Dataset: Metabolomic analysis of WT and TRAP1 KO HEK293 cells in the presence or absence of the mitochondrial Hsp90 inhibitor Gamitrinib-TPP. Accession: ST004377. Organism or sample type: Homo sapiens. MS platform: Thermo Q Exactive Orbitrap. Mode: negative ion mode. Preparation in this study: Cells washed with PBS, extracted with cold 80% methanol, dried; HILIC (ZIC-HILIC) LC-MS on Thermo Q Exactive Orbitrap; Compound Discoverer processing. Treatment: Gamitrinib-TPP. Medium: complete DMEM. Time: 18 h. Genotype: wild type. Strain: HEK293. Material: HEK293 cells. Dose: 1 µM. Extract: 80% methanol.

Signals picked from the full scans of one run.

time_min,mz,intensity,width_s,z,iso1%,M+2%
8.73,127.015,8.8e5,53,1,11,-
8.73,112.986,8.2e5,14,-,-,-
8.77,111.020,4.0e5,617,-,-,-
8.79,112.986,8.0e5,8,-,-,-
8.79,292.042,3.6e5,26,-,-,-
8.82,302.001,7.6e5,18,-,-,-
8.84,210.038,1.8e6,26,1,10,1
8.92,308.099,9.6e5,12,1,12,-
8.95,89.024,7.3e6,27,-,-,-
9.03,141.017,1.2e7,60,-,-,-
9.05,87.009,1.3e6,52,-,-,-
9.05,112.986,7.7e5,54,-,-,-
9.05,242.052,6.0e5,21,1,6,-
9.07,101.024,7.5e5,67,-,-,-
9.12,215.033,2.5e6,24,1,7,34
9.12,217.003,1.6e6,224,1,7,-
9.12,228.049,4.3e5,18,1,10,-
9.14,179.056,1.8e6,23,1,9,1
9.16,146.046,2.2e7,15,1,6,1
9.16,326.109,1.5e6,13,1,11,2
9.16,116.035,8.7e5,20,1,6,-
9.16,157.037,6.1e5,6,-,-,-
9.16,74.025,3.6e5,19,-,-,-
9.20,180.067,1.1e7,16,-,-,-
9.22,360.130,4.1e5,14,1,14,-
9.24,262.070,1.0e6,19,1,13,-
9.24,127.001,7.7e5,77,-,-,-
9.32,157.037,1.4e6,17,1,5,-
9.54,181.072,7.2e6,17,1,7,1
9.54,217.048,1.6e6,19,1,7,32
9.57,172.958,2.9e6,33,-,-,-
9.59,238.093,8.8e5,28,1,9,-
9.59,208.935,6.4e5,26,-,-,-
9.59,232.979,5.9e5,30,-,-,-
9.63,89.024,5.6e6,15,-,-,-
9.76,161.046,2.2e6,7,-,-,-
9.76,127.015,8.6e5,22,-,-,-
9.85,223.020,1.1e6,37,-,-,-
9.85,127.001,5.3e5,31,-,-,-
9.87,242.052,3.0e6,43,1,7,2
